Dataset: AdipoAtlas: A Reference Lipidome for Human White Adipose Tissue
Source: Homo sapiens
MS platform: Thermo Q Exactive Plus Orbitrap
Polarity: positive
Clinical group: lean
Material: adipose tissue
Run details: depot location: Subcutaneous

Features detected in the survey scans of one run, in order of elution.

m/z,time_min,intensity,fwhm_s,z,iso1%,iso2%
422.311,0.70,3.1e6,9,-,-,-
494.405,0.70,2.9e6,11,-,-,-
280.264,0.70,2.9e6,10,-,-,-
370.295,0.70,2.7e6,7,-,-,-
458.348,0.70,2.5e6,9,-,-,-
467.378,0.70,2.4e6,8,-,-,-
363.311,0.70,2.4e6,9,-,-,-
292.285,0.70,2.2e6,8,-,-,-
358.259,0.70,2.1e6,8,-,-,-
436.400,0.70,2.0e6,8,-,-,-
253.180,0.70,1.8e6,8,-,-,-
355.245,0.70,1.8e6,5,-,-,-
223.169,0.70,1.6e6,8,-,-,-
200.201,0.70,1.6e6,10,-,-,-
974.736,0.70,1.3e6,5,-,-,-
400.306,0.70,1.3e6,8,-,-,-
453.167,0.70,1.2e6,3,-,-,-
296.259,0.70,1.2e6,11,-,-,-
193.122,0.70,1.1e6,6,-,-,-
291.253,0.71,2.8e6,9,-,-,-
245.111,0.71,2.4e6,9,-,-,-
379.306,0.71,2.3e6,14,-,-,-
364.342,0.71,2.2e6,8,-,-,-
252.217,0.71,1.9e6,9,-,-,-
377.326,0.71,1.9e6,9,-,-,-
360.238,0.71,1.8e6,9,-,-,-
480.426,0.71,1.6e6,9,-,-,-
322.259,0.71,1.5e6,4,-,-,-
494.369,0.71,1.5e6,4,-,-,-
206.077,0.72,1.1e6,4,-,-,-
408.368,0.73,2.7e6,10,-,-,-
322.295,0.73,2.0e6,10,-,-,-
335.279,0.73,1.4e6,9,-,-,-
385.293,0.73,1.4e6,5,-,-,-
169.122,0.73,1.3e6,13,-,-,-
381.341,0.74,2.0e6,9,-,-,-
518.300,0.74,1.9e6,9,-,-,-
237.133,0.74,1.7e6,6,-,-,-
441.788,0.74,1.5e6,4,-,-,-
300.199,0.74,1.3e6,6,-,-,-
279.217,0.74,1.2e6,3,-,-,-
296.243,0.74,1.1e6,6,-,-,-
171.149,0.74,1.1e6,6,-,-,-
395.356,0.75,1.8e6,10,-,-,-
432.388,0.75,1.6e6,5,-,-,-
244.206,0.75,1.6e6,3,-,-,-
221.074,0.75,1.5e6,9,-,-,-
201.073,0.75,1.2e6,6,-,-,-
452.395,0.76,3.0e6,9,-,-,-
538.432,0.76,2.9e6,9,-,-,-
306.243,0.76,2.5e6,8,-,-,-
209.074,0.76,1.7e6,8,-,-,-
227.212,0.76,1.5e6,8,-,-,-
524.452,0.76,1.4e6,6,-,-,-
250.178,0.76,1.3e6,8,-,-,-
564.447,0.76,1.1e6,3,-,-,-
443.334,0.76,1.1e6,3,-,-,-
250.253,0.76,1.1e6,4,-,-,-
340.321,0.76,9.5e5,3,-,-,-
358.295,0.76,7.4e5,4,-,-,-
384.296,0.76,7.1e5,5,-,-,-
582.458,0.76,2.7e6,5,1,37,-
509.468,0.76,2.4e6,10,-,-,-
371.191,0.76,1.7e6,9,-,-,-
598.416,0.76,1.7e6,7,-,-,-
429.319,0.76,1.6e6,6,-,-,-
568.479,0.76,1.5e6,4,-,-,-
642.443,0.76,1.3e6,4,-,-,-
638.448,0.76,1.2e6,3,-,-,-
193.097,0.76,1.2e6,7,-,-,-
488.358,0.76,1.2e6,4,-,-,-
454.338,0.76,1.2e6,5,-,-,-
316.285,0.76,1.1e6,11,-,-,-
712.478,0.76,7.6e5,3,-,-,-
562.326,0.77,2.6e6,4,-,-,-
245.100,0.77,2.3e6,9,-,-,-
326.305,0.77,1.7e6,6,-,-,-
195.088,0.77,1.5e6,7,-,-,-
215.126,0.77,1.5e6,9,-,-,-
244.227,0.77,1.3e6,12,-,-,-
510.437,0.77,1.3e6,6,-,-,-
608.474,0.77,1.2e6,3,-,-,-
386.327,0.77,7.9e5,7,-,-,-
256.851,0.77,7.4e5,10,-,-,-
610.416,0.78,2.8e6,12,1,31,-
226.165,0.78,2.5e6,8,-,-,-
531.351,0.78,2.2e6,4,-,-,-
288.253,0.78,2.1e6,5,-,-,-
384.772,0.78,2.1e6,9,-,-,-
231.120,0.78,1.9e6,6,-,-,-
273.167,0.78,1.6e6,7,-,-,-
309.227,0.78,1.5e6,10,-,-,-
612.505,0.78,1.3e6,7,-,-,-
473.345,0.78,1.3e6,4,-,-,-
487.361,0.78,1.2e6,3,-,-,-
598.489,0.78,1.1e6,7,-,-,-
500.379,0.78,7.2e5,4,-,-,-
237.170,0.78,6.5e5,3,-,-,-
216.196,0.79,2.6e6,7,-,-,-
606.352,0.79,2.6e6,5,1,36,-
437.374,0.79,1.7e6,4,-,-,-
532.385,0.79,1.6e6,4,-,-,-
682.474,0.79,1.3e6,9,-,-,-
554.463,0.79,1.3e6,6,-,-,-
223.154,0.79,1.2e6,7,-,-,-
361.183,0.79,1.2e6,6,-,-,-
351.243,0.79,1.1e6,7,-,-,-
652.500,0.79,1.1e6,4,-,-,-
445.971,0.79,1.0e6,6,-,-,-
451.363,0.79,1.0e6,6,-,-,-
498.364,0.79,9.5e5,4,-,-,-
328.285,0.79,9.2e5,8,-,-,-
596.510,0.79,8.0e5,3,-,-,-
258.207,0.79,7.7e5,5,-,-,-
242.175,0.79,7.1e5,11,-,-,-
547.281,0.80,2.6e6,5,1,34,-
191.023,0.80,1.9e6,10,-,-,-
254.160,0.80,1.4e6,10,-,-,-
188.067,0.80,1.1e6,6,-,-,-
442.338,0.80,8.1e5,4,-,-,-
186.113,0.80,7.3e5,7,-,-,-
659.398,0.80,7.1e5,4,-,-,-
228.069,0.80,6.2e5,307,-,-,-
153.091,0.80,5.4e5,4,-,-,-
540.447,0.81,2.9e6,6,1,32,-
249.065,0.81,2.7e6,10,-,-,-
784.666,0.81,7.3e5,8,-,-,-
189.052,0.81,6.7e5,7,-,-,-
626.484,0.82,2.4e6,5,-,-,-
650.378,0.82,1.7e6,5,-,-,-
666.492,0.82,1.5e6,6,-,-,-
198.149,0.82,1.2e6,7,-,-,-
355.213,0.82,1.1e6,5,-,-,-
412.218,0.82,1.0e6,7,-,-,-
542.390,0.82,9.8e5,5,-,-,-
575.377,0.82,9.7e5,5,-,-,-
195.127,0.82,8.8e5,3,-,-,-
385.274,0.82,7.1e5,8,-,-,-
308.251,0.82,6.2e5,4,-,-,-
531.387,0.82,5.5e5,3,-,-,-
626.499,0.82,2.8e6,7,1,47,-
342.212,0.82,2.0e6,7,-,-,-
584.474,0.82,1.6e6,8,1,43,-
195.118,0.82,1.1e6,3,-,-,-
370.307,0.82,1.1e6,6,-,-,-
504.441,0.82,9.0e5,8,-,-,-
581.414,0.82,8.2e5,7,2,81,-
521.336,0.82,8.1e5,8,-,-,-
284.237,0.82,6.2e5,8,-,-,-
212.165,0.83,1.9e6,9,-,-,-
670.510,0.83,1.7e6,6,1,40,-
235.118,0.83,1.2e6,9,-,-,-
202.098,0.83,9.7e5,9,-,-,-
696.526,0.83,8.8e5,5,-,-,-
328.197,0.83,7.9e5,6,-,-,-
514.359,0.83,7.7e5,5,-,-,-
590.427,0.84,3.0e6,6,1,33,-
243.183,0.84,2.9e6,8,2,31,-
380.210,0.84,2.2e6,8,1,24,42
431.379,0.84,1.2e6,13,-,-,-
196.154,0.84,8.9e5,7,-,-,-
651.381,0.84,7.8e5,3,-,-,-
337.167,0.84,7.7e5,9,-,-,-
189.081,0.84,5.4e5,3,-,-,-
181.072,0.85,2.2e6,6,-,-,-
576.411,0.85,1.6e6,5,-,-,-
372.322,0.85,1.3e6,8,-,-,-
167.129,0.85,7.4e5,3,-,-,-
617.443,0.85,6.7e5,5,-,-,-
640.536,0.85,5.8e5,6,-,-,-
388.242,0.85,5.7e5,9,-,-,-
277.216,0.85,5.4e5,12,-,-,-
340.358,0.85,4.5e5,2,-,-,-
253.165,0.86,2.0e6,8,-,-,-
694.404,0.86,9.9e5,5,-,-,-
539.403,0.86,8.3e5,6,-,-,-
556.304,0.86,8.0e5,3,-,-,-
824.577,0.86,6.9e5,5,-,-,-
337.274,0.86,6.2e5,4,-,-,-
358.295,0.86,4.6e5,8,-,-,-
634.453,0.87,2.4e6,6,1,41,-
571.461,0.87,2.2e6,7,-,-,-
400.254,0.87,1.2e6,8,-,-,-
342.254,0.87,1.1e6,7,-,-,-
603.427,0.87,7.6e5,8,-,-,-
715.540,0.87,7.3e5,6,-,-,-
281.248,0.87,6.6e5,12,-,-,-
295.191,0.88,9.8e5,6,-,-,-
558.385,0.88,9.3e5,8,-,-,-
798.557,0.88,7.8e5,9,-,-,-
656.531,0.88,7.4e5,10,-,-,-
208.153,0.88,5.7e5,7,-,-,-
157.097,0.88,4.5e5,8,-,-,-
206.139,0.89,2.4e6,9,-,-,-
195.119,0.89,1.4e6,7,-,-,-
217.121,0.89,9.7e5,7,-,-,-
301.126,0.89,8.5e5,7,-,-,-
586.416,0.89,8.4e5,6,-,-,-
342.080,0.89,8.1e5,7,-,-,-
329.243,0.89,5.8e5,7,-,-,-
189.102,0.89,5.8e5,6,-,-,-
331.259,0.89,5.6e5,10,-,-,-
868.599,0.89,4.8e5,6,-,-,-
561.918,0.89,4.2e5,2,-,-,-
628.427,0.89,3.9e5,5,-,-,-
233.079,0.89,2.2e6,10,-,-,-
770.526,0.89,1.8e6,11,1,46,-
456.244,0.89,1.4e6,10,-,-,-
295.227,0.89,1.3e6,15,-,-,-
628.499,0.89,1.1e6,7,1,49,-
395.220,0.89,9.8e5,8,-,-,-
740.552,0.89,8.7e5,6,-,-,-
270.218,0.89,8.0e5,9,-,-,-
233.150,0.89,6.9e5,9,-,-,-
586.453,0.90,2.8e6,7,1,32,-
299.258,0.90,1.8e6,9,1,23,-
714.536,0.90,1.6e6,8,-,-,-
195.118,0.90,1.6e6,6,-,-,-
296.170,0.90,1.5e6,9,-,-,-
500.270,0.90,1.4e6,14,-,-,-
349.214,0.90,1.3e6,15,-,-,-
620.437,0.90,1.2e6,5,-,-,-
316.154,0.90,1.2e6,11,-,-,-
377.178,0.90,1.1e6,7,-,-,-
195.129,0.90,9.8e5,6,-,-,-
417.307,0.90,8.8e5,6,-,-,-
438.808,0.90,8.3e5,4,-,-,-
663.429,0.90,6.7e5,6,-,-,-
625.440,0.90,6.5e5,10,-,-,-
330.227,0.90,6.1e5,5,-,-,-
316.321,0.90,5.1e5,7,-,-,-
254.090,0.90,4.9e5,5,-,-,-
639.455,0.90,4.8e5,5,-,-,-
575.432,0.90,4.7e5,4,-,-,-
858.109,0.90,4.3e5,5,-,-,-
386.238,0.91,1.9e6,8,-,-,-
402.277,0.91,5.7e5,8,-,-,-
747.450,0.91,4.7e5,8,-,-,-
314.217,0.92,2.4e6,9,-,-,-
330.212,0.92,9.0e5,13,-,-,-
738.431,0.92,5.3e5,6,-,-,-
196.129,0.92,5.1e5,3,-,-,-
583.429,0.92,4.6e5,7,-,-,-
286.186,0.92,4.3e5,7,-,-,-
293.091,0.93,2.3e6,10,-,-,-
239.155,0.93,8.8e5,8,-,-,-
325.237,0.93,7.9e5,8,-,-,-
561.416,0.93,7.9e5,6,-,-,-
630.443,0.93,7.6e5,6,-,-,-
355.196,0.93,5.8e5,6,-,-,-
247.115,0.93,4.5e5,4,-,-,-
151.112,0.93,3.3e5,4,-,-,-
296.230,0.93,3.2e5,5,-,-,-
814.552,0.94,1.8e6,12,1,49,-
602.411,0.94,1.2e6,7,1,47,-
345.152,0.94,1.0e6,16,-,-,-
501.274,0.94,4.3e5,8,-,-,-
426.233,0.94,4.0e5,5,-,-,-
253.216,0.94,3.6e5,5,-,-,-
317.211,0.94,3.6e5,8,-,-,-
572.437,0.95,3.1e6,7,1,33,-
678.479,0.95,2.5e6,6,1,34,-
758.562,0.95,1.9e6,7,1,37,-
389.276,0.95,1.8e6,8,-,-,-
704.506,0.95,1.2e6,8,-,-,-
784.578,0.95,9.4e5,6,-,-,-
842.583,0.95,9.3e5,10,-,-,-
271.227,0.95,8.5e5,10,-,-,-
886.610,0.95,7.9e5,12,-,-,-
700.557,0.95,6.9e5,12,-,-,-
728.588,0.95,6.6e5,5,-,-,-
452.322,0.95,6.1e5,14,-,-,-
871.622,0.95,4.9e5,13,2,77,-
597.445,0.95,4.3e5,3,-,-,-
901.633,0.95,4.0e5,15,-,-,-
583.931,0.95,3.9e5,4,-,-,-
835.502,0.95,3.8e5,11,-,-,-
315.221,0.95,3.6e5,5,-,-,-
257.172,0.95,3.2e5,5,-,-,-
268.175,0.95,2.5e6,8,1,15,-
630.479,0.95,1.9e6,8,1,34,-
444.280,0.95,1.8e6,6,1,23,-
438.306,0.95,1.6e6,12,-,-,-
297.243,0.95,1.6e6,14,1,29,-
337.117,0.95,1.5e6,8,-,-,-
430.265,0.95,1.4e6,9,-,-,-
859.582,0.95,9.7e5,12,-,-,-
324.173,0.95,7.7e5,8,-,-,-
165.102,0.95,7.2e5,7,-,-,-
461.333,0.95,6.1e5,9,-,-,-
398.374,0.95,5.4e5,5,-,-,-
686.541,0.95,5.1e5,11,-,-,-
447.348,0.95,4.9e5,5,-,-,-
791.476,0.95,4.8e5,8,-,-,-
915.648,0.95,4.0e5,17,-,-,-
684.489,0.95,3.9e5,5,-,-,-
311.222,0.95,3.5e5,12,-,-,-
575.503,0.95,3.0e5,8,-,-,-
277.105,0.96,2.2e6,10,-,-,-
424.792,0.96,1.6e6,13,2,32,-
389.178,0.96,1.0e6,22,-,-,-
176.981,0.96,7.1e5,8,-,-,-
273.131,0.96,7.0e5,4,-,-,-
181.107,0.96,6.0e5,10,-,-,-
159.008,0.97,1.1e6,7,-,-,-
218.007,0.97,9.7e5,8,-,-,-
672.526,0.97,8.3e5,7,-,-,-
167.034,0.97,7.4e5,6,-,-,-
274.122,0.97,4.7e5,5,-,-,-
410.267,0.97,4.3e5,4,-,-,-
262.134,0.98,2.9e6,9,-,-,-
616.463,0.98,1.8e6,7,1,37,-
239.155,0.98,1.0e6,8,-,-,-
487.343,0.98,9.6e5,11,2,49,-
368.200,0.98,7.3e5,10,-,-,-
200.034,0.98,6.6e5,7,-,-,-
463.346,0.98,5.3e5,11,-,-,-
373.270,0.98,4.5e5,9,-,-,-
431.268,0.98,4.0e5,6,-,-,-
912.625,0.98,3.9e5,6,-,-,-
512.398,0.99,4.4e5,11,-,-,-
297.111,0.99,3.8e5,6,-,-,-
722.505,1.00,1.7e6,7,-,-,-
708.489,1.00,6.2e5,6,-,-,-
315.196,1.00,5.6e5,8,-,-,-
772.614,1.00,4.4e5,10,-,-,-
662.475,1.00,4.2e5,5,-,-,-
278.108,1.00,4.2e5,5,-,-,-
412.254,1.00,4.1e5,17,-,-,-
716.479,1.00,3.4e5,7,-,-,-
163.133,1.00,2.5e5,3,-,-,-
241.153,1.01,1.8e6,10,-,-,-
433.302,1.01,1.7e6,10,-,-,-
225.133,1.01,1.3e6,15,-,-,-
197.038,1.01,1.0e6,11,-,-,-
707.455,1.01,4.4e5,7,-,-,-
647.440,1.01,4.0e5,8,-,-,-
476.871,1.01,2.8e5,6,-,-,-
191.103,1.01,5.2e5,12,-,-,-
205.118,1.01,4.9e5,10,-,-,-
486.254,1.01,2.5e5,9,-,-,-
702.535,1.02,2.0e6,9,1,44,-
163.098,1.02,1.3e6,10,-,-,-
723.508,1.02,7.2e5,7,-,-,-
744.583,1.02,4.7e5,8,-,-,-
770.598,1.02,3.3e5,4,-,-,-
956.651,1.02,2.9e5,9,-,-,-
688.520,1.03,2.3e6,9,1,40,-
760.591,1.03,2.3e6,8,-,-,-
858.578,1.03,1.8e6,13,-,-,-
646.437,1.03,1.3e6,8,-,-,-
802.588,1.03,1.3e6,8,1,49,-
764.543,1.03,9.3e5,8,1,45,-
656.458,1.03,8.2e5,19,-,-,-
192.125,1.03,7.1e5,5,-,-,-
828.604,1.03,7.0e5,8,-,-,-
476.369,1.03,6.7e5,6,-,-,-
903.607,1.03,6.5e5,8,-,-,-
180.124,1.03,6.3e5,8,-,-,-
674.468,1.03,5.9e5,10,-,-,-
505.360,1.03,5.7e5,8,-,-,-
417.296,1.03,5.5e5,9,-,-,-
716.551,1.03,5.2e5,9,-,-,-
876.579,1.03,4.5e5,11,-,-,-
887.613,1.03,4.2e5,12,-,-,-
879.620,1.03,3.9e5,10,2,98,-
434.305,1.03,3.7e5,7,-,-,-
470.260,1.03,3.4e5,4,-,-,-
792.575,1.03,3.3e5,4,-,-,-
462.343,1.04,2.0e6,11,-,-,-
742.560,1.04,2.0e6,8,1,43,-
358.243,1.04,1.7e6,8,1,23,-
477.328,1.04,1.6e6,9,1,24,-
674.505,1.04,1.6e6,7,1,31,-
544.296,1.04,1.2e6,14,-,-,-
474.291,1.04,8.5e5,8,-,-,-
569.542,1.04,8.0e5,6,-,-,-
488.307,1.04,7.9e5,7,-,-,-
374.238,1.04,7.7e5,10,-,-,-
670.473,1.04,7.4e5,14,-,-,-
634.444,1.04,6.2e5,13,2,85,-
930.636,1.04,5.6e5,10,1,53,-
454.356,1.04,5.6e5,10,-,-,-
816.640,1.04,4.4e5,8,-,-,-
510.364,1.04,4.3e5,12,-,-,-
648.460,1.04,4.3e5,11,2,105,-
300.298,1.04,4.3e5,11,-,-,-
804.531,1.04,4.2e5,8,-,-,-
474.254,1.04,4.0e5,8,-,-,-
171.113,1.04,3.8e5,11,-,-,-
802.515,1.04,3.8e5,6,-,-,-
490.384,1.04,3.6e5,6,-,-,-
497.351,1.04,3.6e5,12,-,-,-
368.228,1.04,3.5e5,8,-,-,-
488.343,1.04,3.4e5,3,-,-,-
578.522,1.04,3.4e5,11,-,-,-
448.327,1.04,3.3e5,6,-,-,-
300.282,1.04,3.3e5,4,-,-,-
1042.847,1.04,3.3e5,4,-,-,-
612.933,1.04,3.2e5,4,-,-,-
